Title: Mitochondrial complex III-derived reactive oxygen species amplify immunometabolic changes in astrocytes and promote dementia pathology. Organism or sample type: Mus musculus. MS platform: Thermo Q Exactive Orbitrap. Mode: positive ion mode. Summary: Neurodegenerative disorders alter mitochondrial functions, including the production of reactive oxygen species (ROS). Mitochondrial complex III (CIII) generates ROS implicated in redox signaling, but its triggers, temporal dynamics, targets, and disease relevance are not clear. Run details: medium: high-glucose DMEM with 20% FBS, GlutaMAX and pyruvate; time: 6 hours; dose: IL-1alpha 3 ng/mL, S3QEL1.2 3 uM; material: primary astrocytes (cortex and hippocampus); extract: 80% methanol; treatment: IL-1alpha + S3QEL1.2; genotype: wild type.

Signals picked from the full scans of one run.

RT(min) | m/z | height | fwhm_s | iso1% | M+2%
15.72 | 267.071 | 1.5e5 | 34 | - | -
15.72 | 74.023 | 6.3e4 | 24 | - | -
15.72 | 489.171 | 5.4e4 | 21 | - | -
15.72 | 391.195 | 4.8e4 | 19 | - | -
15.72 | 185.165 | 4.1e4 | 242 | - | -
15.72 | 826.933 | 3.9e4 | 14 | - | -
15.72 | 571.120 | 3.4e4 | 23 | - | -
15.72 | 559.269 | 3.2e4 | 7 | - | -
15.74 | 191.076 | 4.6e5 | 31 | - | -
15.74 | 289.053 | 2.6e5 | 34 | 10 | -
15.74 | 327.079 | 1.3e5 | 39 | - | -
15.74 | 315.187 | 1.2e5 | 21 | 19 | -
15.74 | 873.251 | 1.0e5 | 14 | 48 | -
15.74 | 415.151 | 8.9e4 | 20 | - | -
15.74 | 291.112 | 8.0e4 | 26 | - | -
15.74 | 340.189 | 7.9e4 | 18 | - | -
15.74 | 561.258 | 6.7e4 | 16 | - | -
15.74 | 413.176 | 5.9e4 | 24 | - | -
15.74 | 108.044 | 5.4e4 | 367 | - | -
15.74 | 399.144 | 5.4e4 | 31 | - | -
15.74 | 583.239 | 5.4e4 | 15 | - | -
15.74 | 337.169 | 4.2e4 | 23 | - | -
15.74 | 609.129 | 3.3e4 | 21 | - | -
15.76 | 727.146 | 4.2e5 | 15 | 29 | 8
15.76 | 405.008 | 2.9e5 | 16 | 11 | -
15.76 | 413.164 | 2.4e5 | 21 | - | -
15.76 | 513.129 | 1.7e5 | 25 | 18 | -
15.76 | 749.127 | 1.6e5 | 14 | 28 | -
15.76 | 535.111 | 7.6e4 | 25 | - | -
15.76 | 315.199 | 6.3e4 | 16 | - | -
15.76 | 229.227 | 5.5e4 | 95 | - | -
15.76 | 185.068 | 4.9e4 | 24 | - | -
15.76 | 895.232 | 4.2e4 | 4 | - | -
15.76 | 140.107 | 4.1e4 | 45 | - | -
15.76 | 136.112 | 4.0e4 | 66 | - | -
15.76 | 359.164 | 3.9e4 | 21 | - | -
15.76 | 152.082 | 3.7e4 | 68 | - | -
15.76 | 377.197 | 3.6e4 | 5 | - | -
15.76 | 249.102 | 3.5e4 | 18 | - | -
15.76 | 136.021 | 3.3e4 | 143 | - | -
15.76 | 225.090 | 3.3e4 | 21 | - | -
15.76 | 625.004 | 3.2e4 | 15 | - | -
15.78 | 422.035 | 1.5e5 | 16 | - | -
15.78 | 581.041 | 9.5e4 | 14 | - | -
15.78 | 511.139 | 7.8e4 | 25 | - | -
15.78 | 131.083 | 6.9e4 | 20 | - | -
15.78 | 827.017 | 6.1e4 | 7 | - | -
15.78 | 124.076 | 4.7e4 | 154 | - | -
15.78 | 154.050 | 3.4e4 | 112 | - | -
15.78 | 435.159 | 3.3e4 | 14 | - | -
15.80 | 89.107 | 2.2e5 | 37 | - | -
15.80 | 229.103 | 1.8e5 | 31 | - | -
15.80 | 72.081 | 1.2e5 | 55 | - | -
15.80 | 158.165 | 8.1e4 | 76 | - | -
15.80 | 435.145 | 6.3e4 | 23 | - | -
15.83 | 142.123 | 1.7e5 | 422 | - | -
15.83 | 603.023 | 8.9e4 | 19 | - | -
15.83 | 112.076 | 8.5e4 | 29 | - | -
15.83 | 102.091 | 7.8e4 | 33 | - | -
15.85 | 130.090 | 1.3e5 | 21 | - | -
15.85 | 320.217 | 1.0e5 | 25 | - | -
15.85 | 275.207 | 7.8e4 | 19 | - | -
15.85 | 118.082 | 4.9e4 | 64 | - | -
15.85 | 345.048 | 4.5e4 | 25 | - | -
15.85 | 414.166 | 4.4e4 | 21 | - | -
15.85 | 165.137 | 3.4e4 | 107 | - | -
15.87 | 133.105 | 3.4e4 | 85 | - | -
15.89 | 267.059 | 1.1e5 | 38 | - | -
15.89 | 127.086 | 5.9e4 | 110 | - | -
15.89 | 140.070 | 3.2e4 | 6 | - | -
15.91 | 79.021 | 4.4e5 | 23 | - | -
15.91 | 158.092 | 2.7e5 | 6 | - | -
15.91 | 387.030 | 1.7e5 | 39 | - | -
15.91 | 365.035 | 1.2e5 | 38 | - | -
15.91 | 329.068 | 6.7e4 | 37 | - | -
15.91 | 461.023 | 5.6e4 | 35 | - | -
15.91 | 465.001 | 5.0e4 | 18 | - | -
15.91 | 251.085 | 4.7e4 | 39 | - | -
15.93 | 463.012 | 9.3e4 | 42 | - | -
15.93 | 70.065 | 6.7e4 | 8 | - | -
15.93 | 483.003 | 5.4e4 | 23 | - | -
15.93 | 387.017 | 5.1e4 | 23 | - | -
15.93 | 289.041 | 4.6e4 | 20 | - | -
15.93 | 504.981 | 4.4e4 | 14 | - | -
15.95 | 120.065 | 3.4e5 | 114 | - | -
15.97 | 250.037 | 9.7e4 | 14 | - | -
15.97 | 311.035 | 7.7e4 | 35 | - | -
15.97 | 446.997 | 5.3e4 | 34 | - | -
15.97 | 363.046 | 5.1e4 | 38 | - | -
15.97 | 409.012 | 5.0e4 | 34 | - | -
15.99 | 826.849 | 6.0e4 | 21 | - | -
15.99 | 486.982 | 5.2e4 | 40 | - | -
16.01 | 192.032 | 3.5e4 | 15 | - | -
16.04 | 484.993 | 6.3e4 | 18 | - | -
16.04 | 182.081 | 3.1e4 | 28 | - | -
16.06 | 261.120 | 3.4e4 | 11 | - | -
16.08 | 186.185 | 5.6e4 | 381 | - | -
16.08 | 118.082 | 5.0e4 | 38 | - | -
16.08 | 160.097 | 3.5e4 | 101 | - | -
16.08 | 227.069 | 3.2e4 | 8 | - | -
16.10 | 175.104 | 8.5e4 | 30 | - | -
16.10 | 441.170 | 3.7e4 | 15 | - | -
16.10 | 313.933 | 3.6e4 | 13 | - | -
16.10 | 414.883 | 3.3e4 | 16 | - | -
16.12 | 70.065 | 2.0e5 | 10 | - | -
16.12 | 175.096 | 7.9e4 | 18 | - | -
16.12 | 109.076 | 3.1e4 | 107 | - | -
16.14 | 177.126 | 8.6e4 | 28 | - | -
16.14 | 453.021 | 4.3e4 | 28 | - | -
16.14 | 138.091 | 3.7e4 | 325 | - | -
16.14 | 140.070 | 3.4e4 | 11 | - | -
16.14 | 368.196 | 3.2e4 | 29 | - | -
16.16 | 81.045 | 4.5e5 | 11 | - | -
16.16 | 901.928 | 7.2e4 | 9 | - | -
16.16 | 175.179 | 7.0e4 | 24 | - | -
16.16 | 175.151 | 4.5e4 | 24 | - | -
16.16 | 131.129 | 4.4e4 | 18 | - | -
16.16 | 327.007 | 4.1e4 | 159 | - | -
16.16 | 117.102 | 4.0e4 | 184 | - | -
16.18 | 257.109 | 8.2e4 | 29 | - | -
16.18 | 437.018 | 5.3e4 | 30 | - | -
16.18 | 116.143 | 4.9e4 | 104 | - | -
16.18 | 164.143 | 4.0e4 | 40 | - | -
16.20 | 175.131 | 2.4e5 | 19 | - | -
16.20 | 567.166 | 6.7e4 | 18 | - | -
16.20 | 181.162 | 6.5e4 | 339 | - | -
16.20 | 215.157 | 5.5e4 | 34 | - | -
16.20 | 195.123 | 4.4e4 | 20 | - | -
16.20 | 224.128 | 3.2e4 | 180 | - | -
16.22 | 317.059 | 2.7e5 | 28 | - | -
16.22 | 111.092 | 7.9e4 | 63 | - | -
16.22 | 179.089 | 5.7e4 | 20 | - | -
16.22 | 319.119 | 4.8e4 | 23 | - | -
16.22 | 73.063 | 4.8e4 | 21 | - | -
16.22 | 87.079 | 4.4e4 | 24 | - | -
16.22 | 74.023 | 4.1e4 | 23 | - | -
16.22 | 373.321 | 3.9e4 | 336 | - | -
16.22 | 621.318 | 3.6e4 | 11 | - | -
16.22 | 168.123 | 3.3e4 | 256 | - | -
16.22 | 473.007 | 3.3e4 | 23 | - | -
16.25 | 371.212 | 2.9e5 | 18 | 13 | -
16.25 | 219.082 | 2.7e5 | 27 | - | -
16.25 | 386.206 | 2.1e5 | 29 | 19 | -
16.25 | 70.065 | 1.9e5 | 13 | - | -
16.25 | 157.108 | 1.1e5 | 30 | - | -
16.25 | 317.046 | 6.5e4 | 27 | - | -
16.25 | 135.055 | 5.9e4 | 88 | - | -
16.25 | 90.091 | 5.8e4 | 377 | - | -
16.25 | 373.054 | 5.8e4 | 33 | - | -
16.25 | 491.018 | 5.6e4 | 32 | - | -
16.25 | 523.342 | 4.9e4 | 9 | - | -
16.25 | 643.299 | 4.0e4 | 10 | - | -
16.25 | 198.098 | 3.5e4 | 27 | - | -
16.27 | 469.190 | 1.3e5 | 16 | - | -
16.27 | 393.041 | 1.2e5 | 28 | - | -
16.27 | 213.074 | 9.7e4 | 28 | - | -
16.27 | 204.045 | 8.6e4 | 146 | - | -
16.27 | 295.065 | 6.8e4 | 18 | - | -
16.27 | 447.207 | 6.3e4 | 16 | - | -
16.27 | 392.287 | 6.1e4 | 60 | - | -
16.27 | 114.102 | 5.9e4 | 30 | - | -
16.27 | 172.152 | 4.6e4 | 106 | - | -
16.27 | 298.135 | 4.4e4 | 19 | - | -
16.27 | 155.081 | 4.3e4 | 159 | - | -
16.27 | 992.220 | 4.1e4 | 8 | - | -
16.27 | 991.920 | 3.9e4 | 10 | - | -
16.29 | 175.106 | 1.7e5 | 30 | 13 | -
16.29 | 355.085 | 1.4e5 | 29 | - | -
16.29 | 279.091 | 8.1e4 | 27 | - | -
16.29 | 393.194 | 4.1e4 | 16 | - | -
16.29 | 333.033 | 3.9e4 | 20 | - | -
16.29 | 235.056 | 3.6e4 | 14 | - | -
16.31 | 491.172 | 6.4e4 | 20 | - | -
16.31 | 357.074 | 5.9e4 | 28 | - | -
16.31 | 511.011 | 5.2e4 | 33 | - | -
16.31 | 180.074 | 4.7e4 | 21 | - | -
16.31 | 292.197 | 4.0e4 | 18 | - | -
16.31 | 188.091 | 3.9e4 | 38 | - | -
16.33 | 175.143 | 9.3e4 | 20 | - | -
16.33 | 122.096 | 9.0e4 | 363 | - | -
16.33 | 175.099 | 8.9e4 | 34 | - | -
16.33 | 901.927 | 6.5e4 | 6 | - | -
16.33 | 175.092 | 5.9e4 | 25 | - | -
16.33 | 117.074 | 4.6e4 | 33 | - | -
16.33 | 589.148 | 3.9e4 | 18 | - | -
16.33 | 471.165 | 3.2e4 | 11 | - | -
16.35 | 253.096 | 7.3e4 | 24 | - | -
16.35 | 336.091 | 6.1e4 | 25 | - | -
16.35 | 184.045 | 5.1e4 | 137 | - | -
16.35 | 259.190 | 5.0e4 | 351 | - | -
16.35 | 902.292 | 3.7e4 | 9 | - | -
16.35 | 172.170 | 3.5e4 | 77 | - | -
16.37 | 415.036 | 9.9e4 | 29 | - | -
16.37 | 493.006 | 4.3e4 | 32 | - | -
16.37 | 339.041 | 4.2e4 | 20 | - | -
16.39 | 202.122 | 3.2e4 | 75 | - | -
16.41 | 175.136 | 9.0e4 | 30 | - | -
16.41 | 513.000 | 6.5e4 | 28 | - | -
16.41 | 514.989 | 4.9e4 | 30 | - | -
16.41 | 207.081 | 3.2e4 | 50 | - | -
16.43 | 902.108 | 9.0e4 | 15 | - | -
16.43 | 415.023 | 5.5e4 | 27 | - | -
16.43 | 826.851 | 5.1e4 | 13 | - | -
16.46 | 203.183 | 4.7e4 | 83 | - | -
16.46 | 176.139 | 4.0e4 | 110 | - | -
16.46 | 175.181 | 3.6e4 | 19 | - | -
16.48 | 172.097 | 4.7e4 | 332 | - | -
16.50 | 81.045 | 4.5e5 | 71 | - | -
16.52 | 195.123 | 4.1e4 | 64 | - | -
16.54 | 414.884 | 4.6e4 | 70 | - | -
16.54 | 299.978 | 3.3e4 | 76 | - | -
16.56 | 330.072 | 6.0e4 | 73 | - | -
16.56 | 161.117 | 4.8e4 | 93 | - | -
16.58 | 901.928 | 3.7e4 | 17 | - | -
16.63 | 183.974 | 1.7e5 | 72 | - | -
16.63 | 222.001 | 8.8e4 | 100 | - | -
16.65 | 382.865 | 3.2e4 | 70 | - | -
16.67 | 416.873 | 3.6e4 | 63 | - | -
16.69 | 357.933 | 5.7e4 | 76 | - | -
16.72 | 130.159 | 2.2e5 | 83 | - | -
16.74 | 309.094 | 5.3e4 | 72 | - | -
16.74 | 158.096 | 4.2e4 | 71 | - | -
16.76 | 79.021 | 4.1e5 | 76 | - | -
16.82 | 304.066 | 1.1e5 | 16 | - | -
16.82 | 148.097 | 5.5e4 | 105 | - | -
16.82 | 118.082 | 4.7e4 | 42 | - | -
16.84 | 360.032 | 9.7e4 | 13 | - | -
16.84 | 105.074 | 4.7e4 | 70 | - | -
16.84 | 276.071 | 3.4e4 | 13 | - | -
16.87 | 147.076 | 4.5e5 | 70 | - | -
16.87 | 366.040 | 1.2e5 | 16 | 16 | -
16.87 | 464.017 | 9.3e4 | 16 | - | -
16.87 | 286.055 | 3.4e4 | 13 | - | -
16.89 | 148.060 | 7.6e4 | 67 | - | -
16.91 | 132.065 | 4.6e4 | 81 | - | -
16.93 | 130.050 | 2.5e5 | 105 | - | -
16.93 | 901.836 | 4.1e4 | 14 | - | -
17.04 | 300.983 | 7.9e4 | 76 | - | -
17.06 | 228.064 | 3.8e4 | 73 | - | -
17.13 | 240.924 | 1.1e5 | 72 | - | -
17.13 | 380.857 | 5.2e4 | 71 | - | -
17.13 | 394.883 | 4.6e4 | 71 | - | -
17.15 | 263.027 | 1.1e5 | 99 | - | -
17.17 | 118.090 | 5.3e4 | 105 | - | -
17.20 | 355.944 | 5.9e4 | 77 | - | -
17.20 | 460.836 | 5.1e4 | 66 | - | -
17.22 | 158.922 | 6.8e4 | 71 | - | -
17.22 | 293.988 | 6.6e4 | 71 | - | -
17.22 | 203.006 | 6.3e4 | 73 | - | -
17.22 | 379.915 | 4.7e4 | 73 | - | -
17.24 | 311.944 | 3.8e4 | 67 | - | -
17.26 | 264.011 | 5.3e4 | 106 | - | -
17.31 | 118.082 | 4.8e4 | 75 | - | -
17.33 | 261.121 | 4.6e4 | 62 | - | -
17.33 | 375.937 | 3.9e4 | 61 | - | -
17.35 | 88.112 | 1.7e5 | 383 | - | -
17.37 | 300.891 | 9.9e4 | 66 | - | -
17.37 | 275.978 | 9.5e4 | 71 | - | -
17.37 | 247.004 | 6.0e4 | 46 | - | -
17.37 | 374.903 | 4.3e4 | 58 | - | -
17.37 | 322.965 | 3.8e4 | 66 | - | -
17.40 | 243.983 | 9.8e4 | 67 | - | -
17.42 | 227.060 | 4.0e5 | 182 | - | -
17.42 | 102.128 | 1.3e5 | 385 | - | -
17.42 | 458.847 | 5.7e4 | 67 | - | -
17.44 | 412.894 | 7.5e4 | 73 | - | -
17.44 | 240.011 | 7.4e4 | 85 | - | -
17.44 | 432.887 | 7.1e4 | 67 | - | -
17.44 | 247.093 | 5.6e4 | 50 | - | -
17.44 | 337.933 | 5.2e4 | 73 | - | -
17.44 | 118.083 | 4.0e4 | 32 | - | -
17.44 | 210.100 | 3.8e4 | 100 | - | -
17.44 | 180.904 | 3.7e4 | 68 | - | -
17.46 | 234.077 | 1.5e5 | 75 | 9 | -
17.46 | 203.060 | 1.4e5 | 109 | - | -
17.46 | 454.869 | 8.3e4 | 67 | - | -
17.46 | 331.944 | 7.5e4 | 73 | - | -
17.46 | 377.926 | 6.0e4 | 68 | - | -
17.46 | 340.884 | 3.8e4 | 67 | - | -
17.48 | 164.930 | 2.4e5 | 70 | - | -
17.48 | 351.937 | 6.3e4 | 58 | - | -
17.48 | 346.981 | 5.3e4 | 58 | - | -
17.48 | 284.959 | 4.4e4 | 70 | - | -
17.48 | 434.876 | 3.4e4 | 68 | - | -
17.51 | 162.034 | 9.5e4 | 121 | - | -
17.51 | 206.027 | 7.5e4 | 67 | - | -
17.51 | 456.858 | 7.5e4 | 71 | - | -
17.51 | 313.933 | 6.0e4 | 76 | - | -
17.51 | 198.001 | 5.9e4 | 90 | - | -
17.51 | 278.880 | 3.5e4 | 68 | - | -
17.53 | 353.926 | 3.5e4 | 64 | - | -
